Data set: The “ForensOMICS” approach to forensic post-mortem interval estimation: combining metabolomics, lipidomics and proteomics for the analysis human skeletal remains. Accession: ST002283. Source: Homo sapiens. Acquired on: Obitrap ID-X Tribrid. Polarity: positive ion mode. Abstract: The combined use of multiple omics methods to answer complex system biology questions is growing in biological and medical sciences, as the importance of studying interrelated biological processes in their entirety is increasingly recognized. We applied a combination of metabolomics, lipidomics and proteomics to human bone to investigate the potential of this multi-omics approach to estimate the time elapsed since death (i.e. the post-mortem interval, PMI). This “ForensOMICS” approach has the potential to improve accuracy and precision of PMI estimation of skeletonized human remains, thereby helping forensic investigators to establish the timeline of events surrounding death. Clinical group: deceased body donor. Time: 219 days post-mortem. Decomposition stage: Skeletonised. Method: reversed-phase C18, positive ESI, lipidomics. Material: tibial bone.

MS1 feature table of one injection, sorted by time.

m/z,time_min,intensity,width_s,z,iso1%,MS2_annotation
623.3868,1.70,2.2e6,5,2,90,
645.4000,1.70,2.0e6,4,2,57,
667.4128,1.70,1.4e6,4,2,85,
684.4157,1.70,1.2e6,3,1,57,
772.4679,1.70,1.1e6,4,1,46,
640.3899,1.70,8.9e5,6,1,45,
689.4262,1.70,8.6e5,3,2,75,
557.3474,1.74,2.4e6,7,2,63,
1096.6593,1.75,8.7e5,3,1,50,
832.5038,1.76,5.6e6,6,-,-,
876.5293,1.76,4.6e6,5,1,52,
920.5557,1.76,3.7e6,5,1,50,
535.3345,1.76,3.1e6,7,2,53,
513.3216,1.76,3.0e6,6,2,53,
964.5818,1.76,2.9e6,5,1,53,
1008.6078,1.76,1.9e6,5,1,63,
1052.6332,1.76,1.4e6,3,1,59,
697.9324,1.76,9.8e5,5,-,-,
491.3088,1.77,2.6e6,7,2,60,
788.4779,1.78,4.9e6,6,1,47,
744.4520,1.78,4.7e6,8,1,41,C38H66NO13+
609.3785,1.78,3.2e6,7,1,24,
631.3916,1.78,2.7e6,8,2,62,
833.5072,1.78,2.4e6,6,-,-,
469.2956,1.78,2.4e6,6,2,56,
653.4049,1.78,2.3e6,7,2,61,
447.2826,1.78,1.6e6,7,2,62,
675.4175,1.78,1.5e6,6,2,84,
697.4308,1.78,1.1e6,6,-,-,
700.4260,1.79,4.2e6,8,1,40,
588.3689,1.79,9.9e5,7,-,-,
816.2789,1.81,9.3e5,7,1,60,
656.3997,1.86,3.0e6,7,1,43,C34H58NO11+
1024.6181,1.86,2.5e6,6,1,69,
612.3732,1.86,2.5e6,7,1,37,C32H54NO10+
1068.6442,1.86,1.8e6,10,1,64,
844.3098,1.86,1.5e6,7,1,50,
1112.6698,1.86,1.1e6,7,1,64,
521.3265,1.87,5.7e6,7,2,59,
543.3395,1.87,5.3e6,7,2,74,
565.3524,1.87,4.5e6,8,2,61,
499.3138,1.87,4.5e6,5,2,56,
980.5921,1.87,3.7e6,7,1,59,
587.3655,1.87,3.5e6,7,2,68,
568.3471,1.87,2.4e6,4,1,23,C30H50NO9+
609.8800,1.87,2.2e6,8,-,-,
524.3213,1.87,1.4e6,4,1,39,
477.3007,1.87,1.3e6,6,2,67,
683.9247,1.87,1.2e6,6,1,26,
748.4741,1.87,1.2e6,4,1,50,
727.4490,1.87,1.2e6,2,2,66,
697.4516,1.87,9.4e5,8,2,108,
719.4649,1.87,8.8e5,3,2,81,
763.4909,1.87,8.8e5,9,2,123,
892.5396,1.91,9.3e6,6,1,52,
936.5658,1.91,6.3e6,6,1,56,
617.3836,1.91,2.5e6,6,2,79,
639.3968,1.91,2.0e6,8,2,74,
661.4102,1.91,1.8e6,8,2,76,
683.4231,1.91,1.2e6,6,1,39,
848.5136,1.92,1.2e7,3,1,50,
806.5030,1.92,1.8e6,13,-,-,
1173.7097,1.92,8.2e5,5,1,34,
595.3707,1.96,2.7e6,7,2,72,
804.4930,1.97,1.2e7,8,1,50,
760.4618,1.97,1.1e7,5,1,47,
716.4359,1.97,9.7e6,4,1,44,
672.4100,1.97,6.2e6,6,1,43,
1040.6282,1.97,3.7e6,6,1,62,
573.3575,1.97,3.4e6,6,2,71,
1084.6546,1.97,2.9e6,5,1,73,
551.3446,1.97,2.9e6,5,2,64,
1128.6804,1.97,2.1e6,4,1,65,
1172.7066,1.97,1.1e6,5,-,-,
826.4823,1.97,1.1e6,6,1,51,
710.4589,1.98,2.4e6,6,1,68,
529.3315,1.99,2.1e6,6,2,67,
628.3835,2.01,3.7e6,6,1,41,C36H54NO8+
755.5206,2.01,2.4e6,7,1,41,
952.5763,2.03,6.6e6,6,1,56,
996.6024,2.03,5.7e6,7,1,57,
584.3574,2.04,2.1e6,5,1,34,C34H50NO7+
908.5501,2.05,5.4e6,6,1,62,
736.5322,2.05,2.1e6,6,1,46,
829.5896,2.05,1.8e6,6,1,53,
781.5897,2.05,9.6e5,6,1,43,
864.5237,2.06,4.5e6,6,1,51,
784.5318,2.07,5.0e6,6,1,52,
540.3313,2.07,9.7e5,6,1,38,
820.4980,2.09,4.4e6,5,1,49,
810.5560,2.09,9.0e5,6,1,40,
750.5475,2.10,6.6e6,6,1,46,C39H72N7O7+
795.6053,2.10,2.3e6,5,1,50,
766.5306,2.10,9.9e5,5,1,44,
776.4719,2.11,3.0e6,5,1,51,
722.5041,2.11,1.1e6,6,1,53,
772.5293,2.11,9.5e5,6,1,45,
732.4460,2.14,2.4e6,6,1,43,
678.4778,2.15,1.3e6,7,1,43,
688.4198,2.20,1.2e6,6,1,52,
634.4517,2.20,1.2e6,6,1,35,C33H64NO10+
644.3938,2.21,9.2e5,4,1,61,
448.2904,2.23,8.0e6,4,1,22,
614.4827,2.23,3.1e6,12,1,35,
403.2327,2.23,2.9e6,4,1,24,
425.2147,2.23,1.4e6,4,1,19,
590.4253,2.23,1.3e6,4,1,29,
918.5137,2.24,3.0e6,7,1,45,
672.5248,2.24,2.2e6,5,1,43,
546.3993,2.24,1.2e6,4,1,37,C29H56NO8+
732.5455,2.24,1.2e6,4,1,25,
941.5896,2.24,1.1e6,7,1,60,
879.5245,2.24,9.6e5,7,-,-,
878.5212,2.26,2.0e6,7,-,-,
895.5478,2.26,8.9e5,7,1,56,
600.4672,2.31,2.1e6,9,1,31,
788.6081,2.31,2.0e6,4,1,38,
644.4933,2.31,1.7e6,8,1,38,
730.5666,2.31,1.4e6,7,1,49,
688.5194,2.31,1.2e6,10,-,-,
502.3161,2.33,9.8e5,6,1,40,
530.3471,2.34,5.9e6,6,1,33,
485.2896,2.34,1.7e6,5,1,31,
846.6490,2.38,1.0e6,7,-,-,
556.4410,2.39,2.8e6,8,1,30,
512.4151,2.39,2.8e6,6,-,-,
821.5686,2.39,1.8e6,4,2,130,
553.7242,2.39,1.5e6,4,3,86,
792.0603,2.39,1.5e6,15,-,-,
904.6908,2.39,1.3e6,5,1,36,
843.5814,2.39,1.3e6,6,2,112,
539.0489,2.39,1.2e6,7,3,87,
571.4599,2.39,1.1e6,4,1,23,
754.4722,2.39,1.1e6,4,1,42,C40H68NO12+
568.3995,2.39,1.1e6,6,3,122,
858.0986,2.39,1.0e6,3,-,-,
616.4568,2.39,9.8e5,18,-,-,
422.3841,2.39,9.6e5,3,1,30,
592.7527,2.39,9.5e5,2,-,-,
583.0750,2.39,9.3e5,7,3,74,
866.0962,2.39,8.4e5,7,1,17,
378.3581,2.39,8.3e5,3,-,-,
800.0575,2.40,1.7e6,10,2,68,
496.3397,2.40,1.2e6,5,1,23,LPC 16:0; C24H50NO7P [M+H]+
799.5559,2.42,1.7e6,9,-,-,
778.5459,2.43,8.2e5,10,-,-,
733.5171,2.49,4.8e6,6,2,81,
755.5300,2.49,3.4e6,8,2,82,
777.5427,2.49,1.9e6,11,2,93,
836.0858,2.49,8.5e5,8,-,-,
711.5041,2.50,5.4e6,6,2,82,
768.4880,2.50,4.4e6,5,1,47,Monactin; C41H66O12 [M+NH4]+
667.4778,2.54,6.2e6,7,2,68,
689.4906,2.54,6.2e6,8,2,80,
782.5034,2.60,1.4e7,4,1,46,C42H72NO12+
645.4647,2.60,6.5e6,7,2,68,
623.4516,2.60,6.3e6,7,2,66,
582.2063,2.60,1.2e6,4,1,51,
513.4189,2.60,8.3e5,9,1,37,
601.4386,2.67,5.6e6,7,2,61,
546.3994,2.67,4.0e6,5,1,31,
518.3682,2.67,1.6e6,6,1,32,C27H52NO8+
621.7696,2.67,1.2e6,6,3,86,
1140.8166,2.67,1.0e6,4,1,90,
561.4979,2.67,9.4e5,12,1,28,C35H65N2O3+
1184.8419,2.67,8.3e5,3,1,67,
360.3107,2.68,1.5e7,5,1,22,
579.4255,2.68,4.9e6,6,2,62,
901.6233,2.68,8.7e5,7,2,101,
1096.7902,2.69,1.2e6,6,1,54,
501.4201,2.69,9.2e5,6,1,37,
557.4123,2.71,3.4e6,7,2,71,
474.3938,2.72,8.7e5,6,1,33,
796.5189,2.74,1.1e7,5,1,41,C43H74NO12+
535.3995,2.74,3.7e6,6,2,56,
414.3577,2.74,2.7e6,5,1,26,C24H48NO4+
592.4185,2.74,1.9e6,6,3,71,
879.6098,2.74,1.5e6,5,2,79,
578.0776,2.74,1.4e6,7,3,74,
527.4345,2.74,1.3e6,6,1,30,
607.0940,2.74,1.3e6,7,3,102,
1052.7637,2.74,1.1e6,6,1,62,
558.4157,2.74,9.9e5,7,-,-,
549.4981,2.74,9.7e5,7,1,32,
857.5969,2.75,1.5e6,9,2,101,
513.3865,2.78,2.0e6,7,2,57,
835.5840,2.78,1.8e6,9,2,94,
577.7431,2.78,1.3e6,9,1,23,
563.0677,2.79,1.2e6,11,3,96,
548.3924,2.80,1.4e6,9,-,-,
491.3737,2.82,1.5e6,8,2,59,
964.7120,2.82,1.2e6,6,-,-,
813.5711,2.84,2.6e6,9,2,87,
548.7270,2.85,1.4e6,8,-,-,
533.7172,2.87,1.4e6,7,3,97,
469.3605,2.88,1.1e6,7,2,44,
519.0418,2.88,1.0e6,7,3,86,
769.5453,2.89,9.0e6,7,2,81,
791.5582,2.89,4.5e6,7,2,87,
748.5354,2.89,4.4e6,6,-,-,
876.6594,2.89,2.0e6,6,1,47,
920.6856,2.89,1.8e6,5,1,54,
749.0369,2.89,1.4e6,6,-,-,
496.4204,2.89,1.2e6,2,-,-,
378.3578,2.89,1.0e6,4,1,26,
534.3861,2.89,9.7e5,6,-,-,
510.4357,2.89,8.4e5,2,1,22,
725.5196,2.94,1.3e7,4,2,80,
747.5325,2.94,1.1e7,6,2,77,
810.5343,2.94,7.2e6,5,1,50,
431.3841,2.94,2.4e6,4,1,26,
452.3943,2.94,9.1e5,3,1,30,
422.3840,2.94,8.4e5,3,1,31,
703.5064,2.95,1.2e7,7,2,74,
832.6337,2.95,2.3e6,4,1,41,
540.4464,2.95,8.5e5,3,-,-,
519.4877,3.00,1.1e6,8,1,41,
628.1936,3.00,9.6e5,5,1,60,
681.4934,3.01,9.3e6,8,2,71,
788.6078,3.01,8.8e5,9,1,61,
1128.6619,3.04,2.6e6,6,1,68,valinomycin; C54H90N6O18 [M+NH4]+
659.4806,3.08,1.2e7,7,2,67,
431.3843,3.08,2.5e6,5,1,29,
744.5820,3.08,1.1e6,5,1,45,
637.4675,3.09,1.3e7,7,2,72,
824.5502,3.09,1.6e6,5,1,53,
546.5068,3.12,2.5e6,7,-,-,
700.5560,3.14,1.1e6,4,1,46,
615.4542,3.15,1.6e7,4,2,66,
545.5034,3.15,7.1e6,7,-,-,
594.4443,3.15,3.4e6,5,-,-,
682.5467,3.15,1.4e6,3,1,39,
422.3842,3.15,9.4e5,3,-,-,
594.9456,3.15,8.2e5,6,-,-,
857.5972,3.15,8.2e5,4,-,-,
593.4411,3.20,1.1e7,5,2,61,
1168.8472,3.20,2.7e6,2,1,67,
656.5297,3.20,1.0e6,3,1,47,
571.4280,3.21,7.5e6,7,2,73,
1124.8214,3.21,2.2e6,3,1,61,
963.5933,3.21,2.0e6,6,1,66,
1008.6510,3.21,8.7e5,7,-,-,
529.4509,3.21,8.6e5,3,1,41,
533.5036,3.26,4.5e6,6,1,38,
549.4153,3.29,6.8e6,6,2,58,
696.5625,3.30,3.9e6,5,1,45,
1080.7958,3.30,2.4e6,6,1,66,
651.5049,3.30,1.5e6,5,1,41,
668.5314,3.30,9.2e5,5,1,45,C36H70N5O6+
527.4022,3.32,7.0e6,6,2,66,
1036.7696,3.33,2.3e6,7,1,63,
505.3896,3.37,5.7e6,5,2,60,
722.5781,3.37,4.5e6,6,1,56,
559.5188,3.37,2.5e6,8,1,52,
992.7434,3.37,2.0e6,6,1,54,
677.5201,3.37,1.8e6,6,1,50,
528.4055,3.37,1.8e6,6,-,-,
694.5468,3.37,1.4e6,7,1,51,
582.5447,3.37,1.1e6,5,1,43,
710.5781,3.43,2.4e6,4,1,49,
948.7174,3.44,2.8e6,5,1,49,
483.3763,3.44,1.8e6,7,2,54,
665.5205,3.44,9.8e5,5,1,37,C37H69N4O6+
904.6907,3.50,2.1e6,7,1,59,
708.5620,3.54,1.3e6,7,1,51,
702.2122,3.54,1.1e6,6,1,67,
736.5934,3.56,4.1e6,6,1,46,
860.6646,3.56,2.9e6,5,1,57,
446.3626,3.56,1.8e6,10,1,29,C28H48NO3+
691.5355,3.56,1.6e6,7,-,-,
452.3944,3.56,1.1e6,3,-,-,
378.3579,3.56,1.0e6,3,-,-,
510.4357,3.56,8.9e5,2,1,32,
703.5388,3.56,8.5e5,3,-,-,
547.5188,3.61,9.3e5,6,1,40,
816.6388,3.67,1.9e6,7,1,47,C42H90NO13+
962.6696,3.74,2.7e6,4,1,60,
772.6129,3.74,2.2e6,5,1,45,
934.6378,3.75,1.7e6,8,1,55,
939.5935,3.75,1.0e6,4,1,53,
487.3602,3.80,9.4e5,6,-,-,
531.3861,3.80,8.7e5,5,1,42,
371.3157,3.81,2.1e6,5,1,26,Di(2-ethylhexyl) adipate; C22H42O4 [M+H]+
416.3734,3.81,1.3e6,6,1,29,C24H50NO4+
388.3940,3.81,1.1e6,5,1,30,
443.3343,3.81,9.1e5,6,1,28,
728.5870,3.85,1.4e6,7,1,43,
592.4596,3.86,3.8e6,5,1,29,C32H66NO6S+
710.5779,3.89,6.5e6,5,1,45,
665.5204,3.89,3.4e6,6,1,46,
682.5467,3.89,2.5e6,6,1,40,
510.3699,3.89,1.1e6,8,1,38,C29H52NO4P [M+H]+
684.5601,3.92,1.3e6,6,1,33,
1036.6819,3.96,3.9e6,6,1,72,
1013.6064,3.96,3.3e6,6,1,60,
991.6245,3.96,3.2e6,6,1,59,
736.5936,3.96,1.2e6,5,-,-,
1062.6980,3.99,1.1e6,5,-,-,
561.5344,4.00,2.6e6,6,1,36,
534.3700,4.00,1.1e6,4,1,36,
724.5937,4.06,1.3e7,7,1,44,
679.5359,4.06,7.0e6,7,-,-,
696.5625,4.06,5.3e6,7,1,42,C38H74N5O6+
681.5425,4.06,8.9e5,7,-,-,
680.5392,4.10,2.9e6,7,-,-,
701.5179,4.10,1.2e6,7,-,-,
476.3287,4.11,1.0e6,5,1,30,
504.3602,4.13,5.3e6,4,1,31,
750.6092,4.13,4.8e6,4,1,42,
722.5781,4.13,1.9e6,6,1,45,
705.5516,4.13,1.5e6,8,1,39,
576.4647,4.13,1.5e6,5,1,35,
459.3024,4.13,9.8e5,6,1,31,
621.4942,4.20,1.4e6,6,1,23,
620.4908,4.23,3.1e6,6,-,-,C34H70NO6S+
738.6091,4.24,1.3e7,5,1,48,
991.6246,4.24,1.0e6,5,1,67,
693.5514,4.25,4.5e6,6,1,46,C39H73N4O6+
715.5333,4.25,8.9e5,7,1,37,
710.5779,4.26,4.1e6,6,1,44,
776.2307,4.26,9.0e5,6,1,63,
766.6347,4.29,8.5e5,11,1,40,
764.6249,4.32,4.7e6,8,1,49,
736.5938,4.32,2.4e6,8,1,48,
719.5673,4.33,1.4e6,8,1,49,
622.5396,4.38,9.6e5,6,1,41,
814.0735,4.49,9.0e5,15,2,55,
378.3582,4.50,9.1e5,5,1,26,
466.4101,4.50,8.4e5,5,1,32,
675.6753,4.56,1.4e6,5,1,54,C44H87N2O2+
360.3236,4.56,1.2e6,4,1,20,
474.4303,4.75,1.0e6,7,-,-,C31H56NO2+
548.5031,4.80,9.0e5,8,1,47,
764.6248,4.90,1.1e6,4,1,54,
752.6238,5.12,1.2e6,9,1,44,
778.6402,5.17,3.2e6,9,1,46,
750.6090,5.18,1.3e6,9,1,57,
733.5828,5.18,8.7e5,8,1,46,
675.5427,5.29,1.9e6,6,1,40,C37H75N2O6P [M+H]+
777.5429,5.31,1.8e6,6,2,75,
615.4863,5.31,1.5e6,5,1,23,
857.5973,5.31,1.3e6,5,-,-,
378.3582,5.31,1.2e6,9,-,-,
834.6134,5.31,1.0e6,10,-,-,
776.5716,5.31,9.4e5,5,-,-,
821.5687,5.31,9.0e5,6,2,81,
672.4886,5.31,8.7e5,5,1,67,
792.6560,5.39,1.0e7,6,1,55,
766.6395,5.39,4.2e6,5,1,48,
764.6250,5.39,4.1e6,7,1,41,
747.5987,5.39,1.8e6,7,1,50,
422.3843,5.39,1.4e6,5,-,-,
738.6095,5.39,1.2e6,6,1,48,
800.0578,5.39,1.2e6,5,-,-,
721.5829,5.39,1.1e6,5,1,48,
701.5585,5.39,1.1e6,7,1,31,C39H78N2O6P+
466.4102,5.39,1.1e6,5,-,-,
510.4361,5.39,9.5e5,5,-,-,
429.3727,5.53,1.7e6,4,1,45,C29H49O2+
469.3640,5.53,1.1e6,6,1,45,
641.5450,5.53,9.4e5,5,-,-,C37H73N2O6+
477.4130,5.56,1.7e6,7,1,19,
431.3517,5.57,2.1e7,7,1,30,C28H47O3+
453.3338,5.57,8.6e5,7,1,33,C28H46NaO3+
476.4096,5.59,5.0e6,7,-,-,C30H54NO3+
814.0735,5.63,2.1e6,2,-,-,
748.5359,5.63,2.0e6,2,-,-,
557.4126,5.63,1.9e6,12,-,-,
422.3841,5.63,1.7e6,2,1,28,
799.5561,5.63,1.4e6,2,-,-,
466.4101,5.63,1.4e6,2,1,32,
563.0679,5.63,1.4e6,3,-,-,
510.4359,5.63,1.3e6,2,-,-,
378.3580,5.63,1.3e6,2,-,-,
408.3684,5.63,1.0e6,3,1,35,
548.7273,5.63,1.0e6,12,-,-,
771.0504,5.63,8.7e5,2,-,-,
602.4421,5.63,8.3e5,4,-,-,
393.3156,5.68,5.5e6,5,1,27,C28H41O+
662.4749,5.78,1.1e6,6,1,47,
689.5583,5.85,2.0e6,6,1,44,
719.5690,6.04,2.1e6,5,1,43,C39H79N2O7P [M+H]+
792.6560,6.05,9.0e5,6,1,50,
527.9040,6.20,1.1e6,123,-,-,
546.4877,6.21,3.4e6,5,1,38,
756.0319,6.21,1.6e6,6,1,16,
792.5619,6.21,1.2e6,7,-,-,
510.4360,6.21,8.9e5,6,-,-,
549.4154,6.22,2.6e6,128,1,26,
588.5091,6.26,7.0e6,6,1,39,
806.6716,6.26,4.7e6,9,1,52,
778.6405,6.26,2.1e6,9,1,54,
761.6143,6.26,1.2e6,9,1,51,
447.3834,6.29,1.7e6,7,1,30,C29H51O3+
896.6288,6.35,1.5e6,7,1,50,
728.5667,6.35,1.5e6,6,1,45,
780.6531,6.35,9.2e5,8,-,-,
655.5250,6.35,8.9e5,6,1,68,
703.5740,6.42,2.8e7,7,1,45,
725.5559,6.42,1.2e6,5,1,50,
